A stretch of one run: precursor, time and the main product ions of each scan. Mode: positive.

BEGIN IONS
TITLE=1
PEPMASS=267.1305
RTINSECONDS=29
59.9896 23
83.9955 21
84.0326 286
86.0480 73
110.0296 49
112.0338 23
115.0110 23
127.0472 21
129.0635 999
130.0669 56
136.0248 66
137.0089 21
139.0486 51
155.0831 21
157.0277 61
167.0499 22
181.0684 20
184.0783 94
197.1369 33
198.0939 25
203.1128 25
208.0833 27
209.0656 182
214.1649 30
224.1511 28
226.0948 158
227.0793 35
244.1080 121
END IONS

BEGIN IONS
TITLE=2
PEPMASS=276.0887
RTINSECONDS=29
79.9995 22
80.9855 22
83.9958 92
84.0342 30
95.9986 184
96.9826 55
97.0019 19
98.0150 100
98.9312 101
108.0023 25
108.9846 97
110.0262 32
114.0127 19
116.0300 16
116.9440 88
126.0155 274
127.0014 18
129.0658 23
132.9203 31
134.9588 21
138.0177 999
139.0215 52
144.0297 389
145.0324 27
150.9358 46
152.9710 26
168.0327 39
186.0479 25
END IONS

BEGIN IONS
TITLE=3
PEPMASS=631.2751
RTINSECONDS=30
70.0129 16
129.0635 66
130.0105 24
147.0412 18
148.0244 29
166.0207 189
167.0262 20
181.0664 62
199.0805 158
209.0660 53
222.0968 28
227.0795 18
240.1120 99
245.0725 26
263.0858 999
264.0891 138
265.0860 48
286.1199 24
351.1539 46
355.1843 17
357.2027 18
369.1629 95
374.1250 60
378.1167 19
466.2201 24
567.2766 67
613.2670 32
631.2769 414
END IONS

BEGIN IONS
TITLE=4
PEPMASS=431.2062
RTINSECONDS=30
70.0129 461
84.0314 187
86.0480 229
115.0464 299
129.0643 532
130.0101 180
147.0424 196
148.0239 277
157.0623 589
159.0458 136
167.0492 135
169.1020 285
171.0457 173
185.0634 483
187.0427 150
187.0788 150
197.1013 268
198.0983 157
209.0653 142
217.0561 154
226.0939 408
235.0690 950
298.0729 204
315.1495 172
332.1326 999
333.1366 180
350.0625 218
431.2095 155
END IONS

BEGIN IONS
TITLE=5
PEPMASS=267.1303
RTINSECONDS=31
59.9890 28
83.9955 24
84.0323 314
86.0487 89
87.9916 27
110.0268 40
111.0483 19
111.9981 21
115.0096 33
127.0485 21
129.0637 999
130.0667 67
136.0353 29
139.0496 51
157.0264 66
175.0418 23
175.0900 20
181.0670 26
184.0787 77
197.1374 38
198.0961 32
209.0660 164
210.0692 26
214.1650 35
224.1525 30
226.0944 153
227.0786 37
244.1067 108
END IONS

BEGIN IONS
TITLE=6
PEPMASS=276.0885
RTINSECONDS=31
80.9847 34
83.9960 74
84.0319 36
95.9989 140
96.9821 48
98.0155 83
98.9303 136
108.9874 55
110.0288 26
114.0125 23
116.9447 114
126.0151 251
127.0008 34
129.0638 35
132.9207 79
134.9585 57
136.0383 22
138.0181 999
139.0211 56
140.0222 27
142.9180 31
144.0297 382
145.0324 22
146.0229 40
150.9338 107
152.9706 40
168.0323 23
186.0489 26
END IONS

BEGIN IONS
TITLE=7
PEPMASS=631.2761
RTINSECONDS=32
102.0104 24
129.0631 94
148.0245 26
166.0206 220
181.0668 43
199.0800 193
200.0832 35
201.0960 38
209.0653 87
222.0968 34
227.0795 22
240.1112 103
241.1125 22
245.0708 22
263.0853 999
264.0886 120
265.0832 47
310.1202 40
351.1523 35
369.1656 72
370.1663 29
374.1269 65
392.1374 28
466.2253 33
549.2673 22
567.2785 48
613.2646 28
631.2761 445
END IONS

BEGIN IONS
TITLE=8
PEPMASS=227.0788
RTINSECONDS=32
67.9974 41
70.0129 368
83.9967 999
84.0318 153
85.0013 89
93.0010 44
95.0182 38
98.0171 48
102.0122 41
107.0075 69
110.0288 212
116.0295 173
116.9422 50
119.0207 53
122.9586 38
125.0310 380
126.0356 40
134.0378 42
152.0509 40
153.0311 37
153.0681 212
156.0403 42
157.9816 42
162.9847 47
181.0674 198
209.0657 101
209.1059 54
END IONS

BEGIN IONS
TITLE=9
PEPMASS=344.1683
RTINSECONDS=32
70.0126 401
72.0288 164
83.9966 310
84.0316 87
86.0489 108
102.0123 198
116.0289 239
129.0638 273
130.0117 87
133.0230 106
163.0405 123
169.1005 100
181.0666 561
183.0833 152
183.1192 93
199.0818 378
201.0975 180
209.0664 305
213.0626 157
215.1137 306
227.0781 358
229.0940 236
230.0905 603
231.0916 92
244.1083 106
245.0914 999
246.0973 84
344.1725 78
END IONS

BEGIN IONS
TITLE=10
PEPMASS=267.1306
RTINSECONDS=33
59.9901 31
70.0128 30
83.9967 46
84.0322 338
85.0370 25
86.0487 103
110.0283 61
111.0508 24
115.0083 25
120.0038 36
129.0637 999
130.0666 61
136.0372 35
139.0480 42
156.0806 24
157.0258 48
157.0614 32
184.0783 72
191.0523 30
197.1381 48
198.0983 26
199.0897 24
208.0808 27
209.0658 234
224.1499 25
226.0946 187
227.0794 43
244.1080 109
END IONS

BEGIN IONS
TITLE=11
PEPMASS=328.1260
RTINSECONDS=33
70.0131 216
83.9955 121
86.9847 100
91.0078 133
103.0096 143
110.0285 134
111.9963 121
120.0401 773
127.0479 144
129.0631 120
130.0262 162
131.0104 116
132.0424 872
143.0220 107
144.0438 98
149.0248 153
155.0470 150
156.0450 130
161.0359 236
162.0585 200
166.0538 179
178.0552 155
181.0674 147
246.0912 283
264.1035 999
265.1074 144
292.1010 547
310.1134 344
END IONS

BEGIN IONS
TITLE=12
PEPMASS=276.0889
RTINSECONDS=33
83.9957 81
84.0324 55
84.9927 43
86.0495 59
95.9988 204
96.9845 43
98.0150 69
98.9300 310
102.0121 41
107.0049 94
108.9852 45
110.0254 53
116.9455 180
126.0154 349
126.9992 59
129.0626 70
130.0251 59
132.9191 83
134.9586 90
138.0178 999
139.0198 61
142.9164 36
144.0294 413
145.0308 41
146.0242 79
150.9340 143
158.9639 36
186.0467 38
END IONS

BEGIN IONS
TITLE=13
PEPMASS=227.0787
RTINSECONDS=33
70.0131 550
83.9960 999
84.0322 210
98.0151 101
107.0058 80
110.0286 271
116.0292 261
118.9789 104
120.0400 61
125.0326 180
134.0362 94
139.9632 53
144.0120 86
149.0544 52
154.9091 54
157.9814 137
180.0416 56
181.0685 558
182.0690 64
209.0657 142
END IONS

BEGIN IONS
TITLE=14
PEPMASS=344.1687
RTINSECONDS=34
70.0130 600
72.0281 97
83.9958 649
84.0328 246
86.0490 138
102.0104 350
104.9899 152
110.0289 113
116.0295 314
129.0642 329
130.0111 88
133.0225 250
155.0487 118
175.0902 87
181.0681 999
183.0822 204
199.0826 135
201.0974 148
209.0667 286
213.0617 196
215.1141 388
216.1178 112
227.0782 290
229.0920 105
230.0904 514
231.0927 128
245.0913 607
297.0217 94
END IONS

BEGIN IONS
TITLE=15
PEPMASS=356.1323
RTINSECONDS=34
70.0130 504
72.0308 69
83.9958 492
84.0328 117
86.0483 128
102.0107 124
110.0290 107
125.0305 71
129.0638 282
130.0121 359
136.0366 104
141.0651 126
147.0406 164
148.0262 152
155.0826 77
178.0390 67
181.0666 999
183.0814 320
183.1197 315
200.9901 64
209.0649 273
211.0853 94
219.0037 101
244.1056 66
245.0895 166
253.0265 69
261.1187 69
289.0513 87
END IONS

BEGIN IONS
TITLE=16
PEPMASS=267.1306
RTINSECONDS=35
82.0173 32
83.9957 43
84.0327 405
85.0361 42
86.0482 95
110.0292 58
115.0069 29
120.0044 29
129.0638 999
130.0108 49
130.0657 63
136.0379 109
139.0479 53
157.0276 41
157.0643 31
175.0403 45
184.0781 124
191.0527 29
197.1364 36
199.0947 29
203.1123 52
209.0657 160
214.1658 36
224.1564 61
226.0953 113
227.0799 36
227.1022 34
244.1064 102
END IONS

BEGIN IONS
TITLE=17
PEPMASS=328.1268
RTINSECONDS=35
70.0131 250
91.0071 144
96.9827 113
103.0103 132
105.0259 161
110.0291 108
111.9974 127
120.0407 656
127.0474 150
131.0115 96
132.0432 635
143.0212 141
144.0450 117
149.0244 127
156.0457 99
161.0352 201
162.0606 198
166.0556 260
178.0555 114
202.0604 95
215.1144 133
244.0729 115
246.0909 359
264.1032 999
265.1039 145
292.1002 661
293.1046 103
310.1116 262
END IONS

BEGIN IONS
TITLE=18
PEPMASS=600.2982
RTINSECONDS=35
84.0323 90
129.0638 352
148.0251 81
201.0965 102
209.0670 64
214.0929 97
222.0991 120
228.0256 137
240.1113 679
241.1158 97
245.0562 219
262.0839 385
263.0670 80
311.1924 120
321.1773 338
322.1843 64
339.1900 544
340.1918 166
344.1330 66
351.1533 76
361.1598 74
408.2145 82
436.2105 129
453.2376 145
454.2282 148
471.2462 66
583.2708 132
600.2985 999
END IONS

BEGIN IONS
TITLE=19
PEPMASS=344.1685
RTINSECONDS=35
70.0131 498
72.0299 150
83.9951 333
84.0323 251
86.0485 194
87.9924 75
102.0111 323
116.0297 374
127.0474 92
129.0636 207
130.0096 87
167.0508 74
181.0674 999
182.0721 104
183.0830 107
185.0647 114
199.0798 103
201.0935 126
209.0650 366
213.0599 170
215.1135 596
227.0792 215
229.0893 88
230.0902 397
231.0929 90
245.0897 359
283.0431 174
301.0532 91
END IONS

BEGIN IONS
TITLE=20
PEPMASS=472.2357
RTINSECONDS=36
70.0128 173
83.9963 85
101.0267 92
115.0451 379
118.0459 199
181.0669 87
183.0830 100
195.0481 93
198.0965 611
212.0769 125
213.0610 123
226.0950 999
227.0420 82
227.0965 167
229.0943 188
230.0916 128
240.0754 109
241.0588 136
243.0856 82
244.0716 82
258.0876 181
341.1300 110
355.1489 263
357.1644 299
358.1589 254
359.1617 85
375.1780 79
472.2357 175
END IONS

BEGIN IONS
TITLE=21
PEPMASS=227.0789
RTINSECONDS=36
69.9758 17
70.0130 216
83.9964 364
84.0332 15
94.0226 20
110.0283 38
116.0288 40
118.9813 22
125.0317 354
126.0382 13
136.0377 30
136.8949 19
139.9650 18
140.9750 19
153.0703 76
156.0414 13
157.9801 15
162.9935 19
180.9975 16
181.0673 999
182.0703 74
183.0704 15
192.0058 17
209.0667 91
210.0669 16
END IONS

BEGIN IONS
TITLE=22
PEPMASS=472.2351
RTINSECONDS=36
70.0128 296
83.9967 94
101.0268 125
115.0452 592
118.0452 172
129.0274 103
183.0828 82
195.0488 99
198.0964 634
199.0982 75
212.0762 164
213.0617 113
226.0946 999
227.0416 82
227.0956 101
229.0949 218
230.0910 194
240.0763 127
241.0592 192
243.0860 98
258.0887 242
261.0995 76
355.1486 276
357.1651 290
358.1608 264
375.1761 93
455.2070 104
472.2368 202
END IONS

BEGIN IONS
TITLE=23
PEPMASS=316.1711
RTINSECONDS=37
70.0132 285
71.0155 20
74.0091 52
84.0320 32
86.0487 84
98.9314 18
102.0104 19
104.9898 97
110.0295 38
127.0488 31
128.0329 19
129.0634 80
143.0823 73
149.0247 242
150.0297 17
153.0685 72
167.0896 18
169.1022 59
171.0817 133
173.0963 16
181.0677 17
183.0851 25
195.0842 24
199.0805 39
203.0749 40
215.1133 999
216.1168 98
316.1739 26
END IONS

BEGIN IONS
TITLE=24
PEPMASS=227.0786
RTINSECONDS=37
70.0130 313
83.0116 16
83.9962 272
84.0328 49
98.0130 20
98.9296 15
104.9945 17
110.0280 36
112.0334 14
116.0306 19
116.9439 22
120.9996 18
123.9911 15
125.0313 399
136.0433 21
142.0170 27
144.0084 15
149.0228 14
153.0305 15
153.0676 118
154.0710 22
164.0392 14
171.9976 16
175.0868 16
181.0671 999
182.0714 85
209.0665 115
210.0755 38
END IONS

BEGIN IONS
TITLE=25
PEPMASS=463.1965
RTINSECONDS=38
83.9957 88
86.0487 481
102.0108 294
127.0474 51
129.0638 83
130.0123 89
144.0328 51
148.0254 56
154.0157 52
171.0453 62
172.0281 70
175.0557 62
181.0289 54
182.0157 158
197.1001 104
199.0426 133
201.0960 109
215.1135 56
217.0565 999
218.0600 122
219.1091 229
227.0403 49
228.0270 46
242.0772 475
245.0548 706
246.0576 97
261.1269 59
312.1426 68
END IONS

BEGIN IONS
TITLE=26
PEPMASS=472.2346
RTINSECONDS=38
70.0135 307
83.9960 135
101.0266 145
115.0456 504
118.0455 198
129.0270 125
157.0276 60
167.0500 106
195.0474 107
198.0960 530
199.0946 59
209.0670 75
212.0764 159
213.0613 149
226.0943 999
227.0972 91
229.0946 239
230.0909 175
240.0743 156
241.0600 151
243.0856 89
258.0877 171
355.1500 244
357.1642 402
358.1619 185
375.1769 101
455.2102 70
472.2339 190
END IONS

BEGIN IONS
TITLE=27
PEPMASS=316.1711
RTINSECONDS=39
70.0131 266
74.0093 66
83.9967 28
84.0324 17
86.0490 35
102.0106 24
104.9900 65
110.0306 18
127.0486 24
127.9632 17
143.0838 16
145.9783 16
149.0247 188
150.0273 43
153.0668 92
155.0465 24
169.1016 60
171.0807 174
199.0805 77
201.0932 25
203.0730 16
215.1134 999
216.1175 94
236.0584 16
240.1102 18
276.0572 17
292.9675 17
316.1690 19
END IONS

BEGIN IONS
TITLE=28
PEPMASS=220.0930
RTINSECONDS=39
69.9768 51
71.8996 72
85.0169 71
85.0396 36
86.0477 159
90.0090 214
95.0038 94
97.9790 126
98.9300 999
100.0304 39
104.9898 49
112.0331 35
113.0175 76
116.9452 457
117.9481 51
124.0363 235
125.0401 47
129.0606 36
130.0256 87
132.0062 64
134.9586 421
142.0516 79
152.9738 186
158.0255 54
184.0672 61
196.9849 67
202.0775 53
214.9994 51
END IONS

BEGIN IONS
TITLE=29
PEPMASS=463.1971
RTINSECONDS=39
70.0136 50
83.9973 69
86.0485 489
102.0109 250
106.0076 54
130.0112 131
144.0286 52
148.0252 71
156.0434 50
157.0290 56
171.0477 93
172.0285 92
175.0430 66
182.0147 110
185.0259 78
197.1015 119
199.0451 129
201.0963 154
203.0415 83
215.1130 66
217.0563 999
218.0608 74
219.1090 264
227.0407 59
242.0777 758
243.0835 48
245.0550 846
246.0569 110
END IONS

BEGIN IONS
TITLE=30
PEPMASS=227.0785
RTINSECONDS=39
70.0131 261
83.9959 327
84.0322 20
84.9848 21
85.0001 34
86.0484 43
96.0085 19
104.9894 20
107.0053 21
110.0294 27
114.0107 23
121.0329 20
125.0316 395
140.0302 24
145.0018 22
151.0531 23
152.9721 24
153.0671 61
181.0672 999
182.0677 65
209.0656 133
END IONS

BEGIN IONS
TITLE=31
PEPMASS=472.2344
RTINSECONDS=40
70.0130 280
83.9959 118
101.0264 168
115.0453 510
118.0449 198
129.0273 120
167.0489 115
181.0679 73
183.0823 98
195.0495 123
198.0962 604
212.0770 175
213.0629 134
226.0945 999
227.0962 127
229.0941 208
230.0916 175
240.0743 147
241.0601 180
243.0868 64
247.1076 70
258.0879 219
355.1489 222
357.1648 405
358.1597 192
375.1766 110
455.2085 84
472.2349 237
END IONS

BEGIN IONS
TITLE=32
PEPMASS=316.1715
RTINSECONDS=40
70.0128 233
71.0180 27
74.0087 67
83.9950 20
84.0320 34
86.0486 86
102.0119 38
104.9905 95
110.0297 38
129.0627 36
136.9829 70
143.0814 22
149.0248 277
150.0266 40
153.0676 89
155.0478 38
156.0702 33
169.1011 48
171.0815 183
178.9999 64
181.0683 22
199.0800 58
201.0956 58
203.0766 39
212.9923 25
215.1131 999
216.1166 102
218.0480 20
END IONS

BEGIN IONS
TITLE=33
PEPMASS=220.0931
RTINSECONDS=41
59.9898 36
69.9754 54
81.0096 27
85.0153 50
86.0483 120
90.0089 43
95.0036 80
96.0367 37
97.9792 71
98.9307 999
100.9343 26
110.0288 60
115.9914 42
116.9448 613
124.0355 172
132.0053 38
132.0628 26
134.9597 328
142.0488 44
152.9718 108
167.0576 32
175.9917 32
176.9812 41
184.0661 47
188.8942 27
196.9843 30
202.0789 41
214.9973 33
END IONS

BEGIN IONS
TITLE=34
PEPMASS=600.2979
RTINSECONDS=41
129.0637 460
148.0243 73
203.0383 73
214.0920 81
222.0984 132
228.0256 73
240.1115 879
241.1142 134
245.0542 217
256.1454 67
262.0829 397
263.0687 88
292.1091 91
309.1410 76
311.1930 200
321.1775 390
322.1804 65
339.1886 640
340.1930 147
351.1546 80
361.1598 88
408.2173 103
436.2110 96
453.2404 135
454.2260 187
484.1991 65
583.2742 115
600.2985 999
END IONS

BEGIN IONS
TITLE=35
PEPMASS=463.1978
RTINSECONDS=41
83.9971 130
86.0492 757
102.0111 317
129.0651 68
130.0105 122
133.0229 104
144.0325 72
154.0148 60
155.0489 68
156.0430 102
171.0435 70
172.0306 60
182.0141 172
189.0573 74
197.0997 67
199.0457 173
201.0961 194
203.0385 83
215.1134 114
217.0568 999
218.0595 126
219.1095 299
227.0449 73
242.0779 376
245.0541 847
246.0598 102
261.1252 67
294.1272 75
END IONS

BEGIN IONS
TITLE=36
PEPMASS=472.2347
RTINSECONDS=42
70.0131 285
83.9961 97
101.0272 166
115.0456 519
116.0480 55
118.0452 150
129.0283 127
167.0483 67
183.0831 132
195.0482 129
198.0961 598
199.0981 60
212.0773 149
213.0607 157
226.0944 999
227.0955 152
229.0957 242
230.0908 188
240.0760 166
241.0587 196
244.0698 67
258.0878 179
355.1488 261
357.1639 407
358.1587 182
375.1770 104
455.2090 84
472.2346 245
END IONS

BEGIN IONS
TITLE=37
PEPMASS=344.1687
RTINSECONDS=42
70.0127 774
72.0291 107
83.9963 249
84.0324 128
86.0481 110
102.0107 281
118.0455 189
127.0479 213
129.0627 203
134.9857 141
136.9815 321
155.0486 115
163.0435 117
166.9810 141
169.1008 98
181.0678 206
183.0835 462
192.9832 85
194.9774 110
197.0635 112
199.0798 999
209.0672 148
212.9932 197
213.0626 114
215.1135 161
227.0789 203
229.0937 603
230.0912 274
END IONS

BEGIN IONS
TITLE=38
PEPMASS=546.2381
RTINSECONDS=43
70.0130 114
71.0171 19
127.0481 31
129.0624 16
142.0499 40
148.0242 43
157.0636 270
158.0677 35
167.0520 23
169.0658 26
185.0625 304
186.0636 26
187.0791 294
188.0821 45
189.0578 19
203.0766 64
215.0774 59
217.0564 57
227.0414 20
235.0695 444
236.0729 49
245.0551 39
296.1071 22
300.1034 21
314.1208 59
332.1308 999
333.1343 176
334.1380 37
END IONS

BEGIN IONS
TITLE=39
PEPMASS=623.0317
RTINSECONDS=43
331.9392 62
351.9461 38
393.9597 134
413.9683 78
415.9652 85
455.9808 124
457.9783 38
475.9879 133
477.9830 271
540.0033 742
541.0067 75
558.0139 235
623.0329 999
END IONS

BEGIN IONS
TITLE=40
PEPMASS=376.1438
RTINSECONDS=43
70.0132 290
83.9966 242
84.0320 57
86.0492 148
102.0110 126
110.0281 53
129.0633 96
130.0129 49
132.0629 39
132.9937 105
141.0656 41
148.0222 49
150.0234 177
157.0273 36
181.0315 42
181.0670 999
182.0713 123
187.0423 36
199.0452 45
199.0808 103
201.0961 244
209.0647 393
216.0971 198
217.0558 47
247.0892 497
248.0905 82
293.1350 40
341.1583 47
END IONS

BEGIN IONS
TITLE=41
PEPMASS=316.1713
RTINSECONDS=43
70.0131 266
74.0084 44
83.9954 74
84.0325 68
86.0489 126
104.9911 191
110.0294 69
112.9490 90
129.0618 49
130.9631 61
136.9818 264
149.0246 531
150.0283 98
153.0678 61
155.0851 66
156.0663 38
160.9849 95
166.9824 58
171.0807 156
178.9991 320
194.9800 56
199.0816 66
201.0965 60
203.0753 74
212.9917 112
215.1138 999
216.1172 67
224.9861 70
END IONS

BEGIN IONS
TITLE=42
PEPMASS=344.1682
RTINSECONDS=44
70.0129 996
72.0287 78
83.9958 207
84.0330 115
102.0108 168
104.9911 87
118.0449 139
127.0475 84
129.0639 102
134.9853 94
136.9815 280
155.0471 84
163.0423 59
166.9806 67
181.0671 132
183.0830 526
192.9807 81
197.0646 99
199.0805 999
200.0810 60
209.0647 64
212.9901 92
213.0590 81
227.0779 299
229.0940 553
230.0920 102
247.1077 76
344.1639 57
END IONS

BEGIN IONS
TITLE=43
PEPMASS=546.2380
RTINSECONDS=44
70.0132 124
130.0111 20
142.0502 31
148.0249 81
157.0639 228
158.0670 25
167.0499 32
169.0641 23
185.0626 391
186.0658 55
187.0789 299
188.0820 25
199.0441 17
201.0948 15
203.0752 72
215.0777 43
217.0580 33
227.0404 20
235.0690 428
236.0731 27
245.0528 41
296.1074 27
314.1178 73
315.1237 17
332.1313 999
333.1348 174
334.1374 23
412.0924 16
END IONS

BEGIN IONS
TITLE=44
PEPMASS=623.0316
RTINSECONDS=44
289.9264 45
331.9407 60
351.9463 51
393.9599 148
413.9678 91
415.9636 84
455.9811 130
457.9769 44
475.9876 147
477.9830 303
540.0031 751
541.0062 84
558.0144 265
623.0319 999
END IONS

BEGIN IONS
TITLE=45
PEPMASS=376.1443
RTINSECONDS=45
70.0137 402
83.9957 342
84.0324 43
86.0481 107
87.9917 50
102.0108 174
104.0097 99
129.0639 79
130.0117 58
132.9926 122
133.0207 68
139.0115 56
149.0263 56
150.0236 259
156.0421 54
157.0274 58
167.0509 49
181.0674 999
182.0692 51
199.0437 55
199.0798 72
201.0957 204
209.0660 460
215.1105 44
216.0974 128
245.0891 44
247.0892 552
248.0947 58
END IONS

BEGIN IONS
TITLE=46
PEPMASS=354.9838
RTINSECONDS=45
70.0131 93
83.9960 69
86.0495 42
102.0121 45
110.0276 41
116.0298 160
128.9242 56
129.0630 48
130.0117 132
141.0660 62
146.9375 103
147.0413 261
158.9228 129
167.0504 47
174.9418 64
176.9364 999
177.9370 75
178.0430 52
178.9361 94
194.9492 393
195.0493 56
196.9499 41
213.0609 46
222.9460 190
224.9467 44
227.0788 55
244.1075 358
260.9662 53
END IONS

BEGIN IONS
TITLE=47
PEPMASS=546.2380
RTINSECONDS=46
70.0128 138
116.0296 12
129.0643 13
142.0511 29
148.0260 66
157.0633 200
158.0687 19
167.0480 29
169.0659 24
185.0625 355
186.0658 43
187.0783 307
188.0816 27
199.0442 24
203.0753 117
215.0774 39
217.0569 77
235.0690 409
236.0724 64
245.0536 52
246.0590 14
296.1066 24
312.1397 13
314.1176 67
332.1311 999
333.1332 166
334.1364 24
412.0921 19
END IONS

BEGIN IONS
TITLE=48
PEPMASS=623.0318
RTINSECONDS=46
289.9255 50
331.9390 70
351.9468 59
393.9594 120
413.9678 121
415.9643 103
455.9790 125
457.9768 39
475.9881 159
477.9827 269
540.0029 761
541.0057 80
558.0146 262
623.0322 999
END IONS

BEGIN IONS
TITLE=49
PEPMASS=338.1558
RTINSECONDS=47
70.0137 80
83.9962 335
86.0483 103
102.0104 283
112.0455 215
112.9497 70
120.0407 67
129.0629 54
130.0111 458
130.9627 58
140.0457 69
148.0257 359
157.0751 163
175.0890 53
189.0580 146
199.0810 158
224.9874 118
226.0931 53
227.0773 171
241.0596 194
241.1066 437
258.1359 440
259.0720 86
259.1384 69
269.1034 181
285.1500 61
286.1323 999
287.1361 138
END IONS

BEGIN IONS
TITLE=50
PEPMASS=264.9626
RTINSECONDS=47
70.0122 80
83.9954 150
84.0326 162
86.0476 59
110.0288 256
120.9012 76
126.9414 77
128.9244 309
129.0624 72
132.9209 343
134.9420 92
136.0379 82
138.9149 157
139.0501 68
142.9182 88
144.0451 210
146.9387 465
150.9353 246
156.0402 68
158.9213 446
159.9260 60
170.9426 242
176.9355 999
184.0743 78
188.9571 587
192.9487 62
194.9485 387
227.0793 73
END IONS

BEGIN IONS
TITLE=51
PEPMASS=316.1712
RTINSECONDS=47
70.0132 308
83.9952 177
84.0312 84
86.0489 267
102.0117 78
104.9906 323
110.0275 167
118.9671 91
129.0635 222
134.9566 78
136.9821 221
141.0674 95
143.0831 91
149.0248 999
150.0282 111
155.0840 76
160.9858 104
166.9820 99
167.0493 261
169.1006 68
171.0792 171
177.0064 67
178.9978 246
201.0968 200
203.0745 77
212.9898 161
215.1123 920
216.1181 151
END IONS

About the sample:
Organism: Pseudomonas fluorescens
Acquired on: impact HD
Study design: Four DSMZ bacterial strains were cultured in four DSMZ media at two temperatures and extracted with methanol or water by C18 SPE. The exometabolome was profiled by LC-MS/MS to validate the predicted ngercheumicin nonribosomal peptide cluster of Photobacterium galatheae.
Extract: water
Medium: DSMZ medium 830
Setting: growth temperature 28 C
Strain: DSM 106121
Title: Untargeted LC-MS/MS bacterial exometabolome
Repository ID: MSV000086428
